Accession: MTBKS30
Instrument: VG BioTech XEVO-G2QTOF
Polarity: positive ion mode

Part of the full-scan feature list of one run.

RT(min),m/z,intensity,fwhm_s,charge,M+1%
6.40,976.539,2.7e2,6,-,-
6.40,487.277,2.3e2,8,-,-
6.40,184.985,2.2e2,8,-,-
6.40,571.349,2.0e2,8,-,-
6.40,185.083,1.3e2,6,-,-
6.41,525.220,7.4e2,7,-,-
6.41,973.537,7.2e2,5,-,-
6.41,269.187,5.5e2,7,-,-
6.41,467.233,3.6e2,6,-,-
6.41,284.170,3.6e2,3,-,-
6.41,1011.475,3.0e2,7,-,-
6.41,323.206,2.5e2,7,-,-
6.41,545.250,1.8e2,8,-,-
6.41,197.152,1.6e2,4,-,-
6.43,505.299,6.0e2,4,-,-
6.43,533.226,4.9e2,3,-,-
6.43,526.231,2.9e2,8,-,-
6.43,287.239,2.6e2,8,-,-
6.43,130.009,2.4e2,8,-,-
6.43,517.214,1.7e2,7,-,-
6.43,990.546,1.7e2,9,-,-
6.43,182.990,1.4e2,7,-,-
6.45,153.127,3.1e2,17,-,-
6.45,149.131,2.8e2,5,-,-
6.45,533.217,2.7e2,9,-,-
6.45,163.040,1.6e2,12,-,-
6.45,701.338,1.4e2,3,-,-
6.45,1104.840,1.4e2,10,-,-
6.45,405.284,8.0e2,7,1,32
6.45,680.399,4.5e2,3,-,-
6.45,471.265,3.0e2,4,-,-
6.45,838.434,2.5e2,3,-,-
6.45,295.229,1.6e2,9,-,-
6.46,409.309,3.4e2,7,-,-
6.46,394.312,2.3e2,4,-,-
6.47,273.224,2.5e2,4,-,-
6.47,639.348,2.0e2,3,-,-
6.47,437.275,1.4e2,3,-,-
6.48,443.317,8.7e2,6,-,-
6.48,705.348,5.8e2,2,-,-
